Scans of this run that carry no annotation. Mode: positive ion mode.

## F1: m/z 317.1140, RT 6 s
317.1156,1.00;256.9638,0.98;98.9747,0.19;59.0636,0.18;298.9584,0.18;
216.9599,0.15;154.9344,0.13;128.9584,0.12;88.1110,0.11;300.2837,0.09

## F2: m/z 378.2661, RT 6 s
100.1128,1.00;256.9619,0.19;218.0574,0.09;361.3229,0.08;83.0841,0.07;
343.1818,0.07;258.9548,0.06;154.9362,0.05;257.9644,0.05;88.1128,0.05

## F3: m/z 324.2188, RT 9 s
324.2164,1.00;279.1581,0.29;149.0224,0.29;205.0866,0.16;279.0997,0.10;
307.2575,0.08;307.1956,0.06;307.1414,0.05;289.2073,0.05;282.9550,0.05

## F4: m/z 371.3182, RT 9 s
268.9771,1.00;59.0630,0.43;371.3194,0.25;166.9524,0.25;129.0551,0.15;
355.1039,0.14;268.2672,0.13;164.9523,0.13;266.9810,0.11;241.1805,0.08

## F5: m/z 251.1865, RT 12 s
149.0209,1.00;177.0515,0.21;121.0263,0.08;59.0505,0.06;205.0800,0.06;
233.1145,0.06;149.0566,0.05;205.1190,0.04;175.1305,0.04;232.9662,0.03

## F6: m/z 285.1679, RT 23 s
202.9656,1.00;135.0012,0.62;155.0288,0.57;203.0621,0.55;120.9634,0.45;
229.0985,0.34;142.0844,0.19;203.0258,0.19;104.9915,0.14;154.1184,0.13

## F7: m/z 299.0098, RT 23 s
135.0026,1.00;299.0086,0.48;186.9987,0.08;217.0821,0.08;130.9396,0.08;
217.0054,0.06;217.1040,0.06;243.0609,0.04;186.0748,0.02;221.0596,0.02

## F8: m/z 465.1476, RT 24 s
301.1410,1.00;186.9939,0.23;465.1460,0.19;104.9922,0.06

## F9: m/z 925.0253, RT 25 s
925.0222,1.00;761.0386,0.48;596.9934,0.32;515.0030,0.28;864.9359,0.21;
432.9993,0.20;760.9875,0.20;886.4286,0.14;597.0212,0.13;855.9111,0.11

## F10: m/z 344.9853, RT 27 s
262.9821,1.00;344.9854,0.97;104.9929,0.24;328.0807,0.05;180.9770,0.03

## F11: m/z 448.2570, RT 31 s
431.1893,1.00;413.1757,0.42;105.0696,0.35;59.0625,0.30;387.1779,0.18;
293.1213,0.09;121.0659,0.07;60.0637,0.06;389.1737,0.06;311.1492,0.05

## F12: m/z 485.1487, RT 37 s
485.1481,1.00;425.1270,0.21;71.0629,0.09;99.0930,0.06;124.9915,0.05;
417.2217,0.05;245.0503,0.04;185.0135,0.04;365.0982,0.04;97.0773,0.03

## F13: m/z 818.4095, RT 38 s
415.2112,1.00;432.2375,0.59;818.4098,0.38;387.1796,0.29;404.2057,0.19;
119.0858,0.09;281.1381,0.05;135.0803,0.02;267.1229,0.02

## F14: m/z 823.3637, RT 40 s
437.1925,1.00;823.3633,0.39;409.1609,0.27

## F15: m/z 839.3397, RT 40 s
453.1652,1.00;425.1378,0.28;839.3350,0.22

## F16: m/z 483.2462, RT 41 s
483.2480,1.00;415.2119,0.27;69.0467,0.24;119.0858,0.12;135.0795,0.02;
281.1354,0.02;97.0765,0.01;397.1927,0.01

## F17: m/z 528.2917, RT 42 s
415.2097,1.00;528.2950,0.86;119.0860,0.38;135.0795,0.12;281.1408,0.10;
88.1133,0.05;114.0942,0.04;413.9007,0.04;295.1279,0.03;114.0702,0.03

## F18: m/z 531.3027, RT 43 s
531.3057,1.00;117.1020,0.33;471.1256,0.04;58.0666,0.03;119.0843,0.03;
514.2383,0.03;471.1598,0.03;486.9522,0.01;469.0984,0.01;117.1432,0.01

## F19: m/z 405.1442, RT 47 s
388.1817,1.00;105.0709,0.27;405.1460,0.21;121.0652,0.14;106.0731,0.10;
268.1252,0.08;122.0686,0.06;370.1693,0.04;267.1273,0.04;147.0639,0.03

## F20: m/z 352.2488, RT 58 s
74.0976,1.00;352.2467,0.79;202.9202,0.06;335.2179,0.04;149.0272,0.04;
194.1081,0.04;335.1684,0.03;334.2002,0.03;335.2769,0.03;215.1623,0.03

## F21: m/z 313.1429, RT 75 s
91.0548,1.00;149.0232,0.94;205.0849,0.29;239.0730,0.04;65.0411,0.03;
271.9320,0.03;271.9496,0.02

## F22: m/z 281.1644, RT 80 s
151.0280,1.00;150.0261,0.76;149.0221,0.49;281.1634,0.30;207.0911,0.18;
206.0904,0.08;121.0278,0.04;122.0303,0.03;123.0352,0.03;205.0793,0.02

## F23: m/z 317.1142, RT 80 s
317.1130,1.00;256.9648,0.44;258.2491,0.11;256.2674,0.07;98.9755,0.07;
298.9500,0.05;59.0646,0.04;274.9648,0.03;216.9512,0.03;154.9308,0.03

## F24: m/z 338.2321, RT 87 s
59.0627,1.00;60.0823,0.18;60.0657,0.18;256.9636,0.17;279.1590,0.10;
280.0980,0.07;279.0876,0.05;149.0249,0.04;98.9749,0.04;321.2064,0.03

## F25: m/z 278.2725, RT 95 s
149.0231,1.00;205.0854,0.16;121.0283,0.04

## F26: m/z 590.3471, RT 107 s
590.3451,1.00;88.1129,0.18;532.3361,0.13;573.3990,0.09;473.2617,0.05;
427.3002,0.03;503.2337,0.02;327.2869,0.02;291.2337,0.02;530.1891,0.01

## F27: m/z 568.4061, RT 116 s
510.3553,1.00;568.4092,0.14;184.0740,0.12;492.3451,0.08;104.1080,0.03

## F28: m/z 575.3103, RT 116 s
575.3112,1.00;280.1634,0.16;279.1587,0.15;149.0227,0.10;205.0874,0.08;
59.0627,0.08;206.0880,0.05;532.3401,0.03;150.0259,0.03;533.3278,0.03

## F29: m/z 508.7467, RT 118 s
230.2447,1.00;491.2937,0.62;492.3409,0.51;184.0744,0.44;451.2194,0.34;
435.2250,0.24;468.2140,0.23;492.3531,0.21;301.1518,0.16;490.8699,0.15

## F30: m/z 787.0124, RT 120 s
532.3367,1.00;787.0106,0.22;473.2617,0.19;533.3413,0.10

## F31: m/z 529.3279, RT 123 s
529.3268,1.00;492.3437,0.11;104.1080,0.08;499.7899,0.05;445.2029,0.03;
327.2893,0.03;492.2734,0.02;489.2273,0.02;433.2000,0.01;240.0980,0.01

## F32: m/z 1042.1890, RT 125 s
532.3344,1.00;533.3368,0.63;1042.1815,0.52;473.2622,0.22;474.2657,0.09

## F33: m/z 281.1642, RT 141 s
151.0284,1.00;150.0263,0.82;149.0231,0.54;281.1641,0.28;207.0914,0.19;
206.0900,0.08;205.0855,0.04;121.0285,0.04;123.0323,0.03;122.0321,0.03

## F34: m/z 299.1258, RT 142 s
187.0013,1.00;299.1236,0.81;130.9383,0.75;243.0631,0.42;96.9522,0.13;
151.0282,0.09;153.0141,0.08;216.9441,0.07;152.0298,0.07;150.0277,0.06

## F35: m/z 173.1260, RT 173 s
154.9750,1.00;113.9517,0.62;131.0811,0.30;69.9613,0.15;54.9401,0.15;
156.0677,0.14;114.0904,0.09;89.0340,0.09;71.9413,0.09;137.0949,0.07

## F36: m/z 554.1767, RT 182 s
371.1009,1.00;355.0689,0.63;554.1747,0.37;223.0624,0.23;281.0507,0.19;
266.9984,0.14;537.1468,0.07;297.0812,0.07;207.0315,0.06;519.1413,0.05

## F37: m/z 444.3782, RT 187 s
444.3778,1.00;59.0631,0.29;427.3759,0.15;185.1177,0.08;310.2145,0.04;
301.1432,0.03;139.1125,0.03;166.0852,0.03;88.1131,0.02;427.3061,0.02

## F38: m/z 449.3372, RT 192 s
367.2803,1.00;449.3367,0.27;389.2634,0.21;59.0627,0.19;104.9925,0.07;
315.2272,0.06

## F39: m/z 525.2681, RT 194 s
465.2487,1.00;525.2731,0.35;391.2144,0.19;213.0029,0.05;367.2825,0.04

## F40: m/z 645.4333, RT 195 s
301.1406,1.00;645.4282,0.24;367.2804,0.12

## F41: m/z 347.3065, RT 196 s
329.2921,1.00;255.2561,0.26;330.9950,0.25;330.0060,0.21;69.0472,0.13;
327.2848,0.10;85.1017,0.10;57.0709,0.09;327.3006,0.08;302.9766,0.08

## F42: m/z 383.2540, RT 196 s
301.1400,1.00;383.2534,0.33;309.2086,0.13;323.2240,0.05;365.3400,0.03;
338.9966,0.02

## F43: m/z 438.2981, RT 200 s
421.2672,1.00;169.0252,0.60;438.2963,0.27;112.9999,0.10;397.2884,0.02;
378.1289,0.02

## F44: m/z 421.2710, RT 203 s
421.2722,1.00;169.0260,0.69;112.9999,0.15;338.9642,0.09;257.0035,0.05;
326.0386,0.05;143.1183,0.05;262.9779,0.04;314.0065,0.03;361.1424,0.03

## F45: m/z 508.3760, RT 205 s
508.3760,1.00;88.1132,0.61;413.2673,0.04;491.2528,0.03;118.0845,0.02;
118.1200,0.02;490.2552,0.02;230.2439,0.02;383.0900,0.02;301.1313,0.02

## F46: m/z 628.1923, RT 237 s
371.1006,1.00;355.0692,0.86;628.1927,0.86;445.1201,0.29;223.0628,0.23;
281.0504,0.18;341.0160,0.16;429.0900,0.15;266.9987,0.14;593.1544,0.09

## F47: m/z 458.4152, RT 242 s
458.4183,1.00;88.1130,0.87;441.3197,0.20;315.1807,0.08;301.1410,0.07;
398.2924,0.06;423.3128,0.04;377.3064,0.03;88.0768,0.02;153.0175,0.02

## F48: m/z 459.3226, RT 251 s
459.3190,1.00;301.1403,0.86;69.0466,0.70;391.2847,0.14;88.1126,0.13;
89.1158,0.06;149.0198,0.06;442.3204,0.05;396.9743,0.04;398.9039,0.04

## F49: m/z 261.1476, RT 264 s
98.9785,1.00;159.0018,0.62;159.9989,0.37;244.1115,0.31;201.0245,0.28;
59.0634,0.19;158.9900,0.19;99.9808,0.10;160.0355,0.06;160.0498,0.06

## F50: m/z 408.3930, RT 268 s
149.0232,1.00;391.2842,0.60;167.0335,0.16;279.1592,0.11;261.1485,0.04;
113.1328,0.03;71.0872,0.03

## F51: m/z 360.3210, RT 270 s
360.3223,1.00;301.1422,0.32;163.0747,0.23;343.1580,0.08;105.0352,0.03;
88.1132,0.03;343.2740,0.03;214.9518,0.03;343.0978,0.03;128.9521,0.01

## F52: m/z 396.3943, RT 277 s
59.0627,1.00;396.3947,0.98;295.1919,0.02

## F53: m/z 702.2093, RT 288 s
702.2116,1.00;371.1007,0.45;355.0693,0.41;445.1198,0.33;429.0892,0.30;
341.0179,0.18;281.0509,0.11;667.1750,0.10;223.0634,0.09;297.0819,0.07

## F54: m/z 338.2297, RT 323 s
59.0626,1.00;60.0829,0.16;60.0654,0.16;321.3152,0.06;303.3046,0.05;
149.0225,0.04;279.1613,0.03;256.9617,0.03;256.2617,0.03;280.0974,0.03

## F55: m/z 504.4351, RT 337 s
504.4399,1.00;391.2837,0.10;149.0228,0.05;167.0306,0.02;174.1277,0.02;
261.1523,0.02;460.8572,0.01;460.9178,0.01;114.0924,0.01;442.9223,0.01

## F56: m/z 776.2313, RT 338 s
776.2321,1.00;371.1006,0.28;355.0684,0.26;445.1189,0.15;429.0862,0.12;
281.0520,0.10;741.1942,0.09;341.0170,0.09;503.1069,0.08;297.0806,0.05

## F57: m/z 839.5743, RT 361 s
579.5339,1.00;839.5714,0.24;822.5438,0.15

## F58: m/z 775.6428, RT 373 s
717.5865,1.00;184.0730,0.21;775.6401,0.18

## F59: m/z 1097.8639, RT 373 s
739.5690,1.00;1097.8567,0.60;740.5720,0.15;680.4942,0.13;556.5043,0.03;
681.5027,0.02

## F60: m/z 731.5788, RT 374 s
723.5953,1.00;731.5819,0.32;664.5243,0.27;680.5090,0.19;556.5062,0.18;
680.4762,0.08;724.6083,0.07;540.5270,0.06;540.5142,0.05;724.5630,0.05

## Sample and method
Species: Mus musculus
Study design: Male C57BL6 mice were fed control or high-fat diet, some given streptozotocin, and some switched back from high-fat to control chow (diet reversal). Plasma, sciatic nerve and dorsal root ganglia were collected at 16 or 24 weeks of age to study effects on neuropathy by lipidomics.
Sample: material: lipid standards; run type: standard; strain: C57BL/6
Project: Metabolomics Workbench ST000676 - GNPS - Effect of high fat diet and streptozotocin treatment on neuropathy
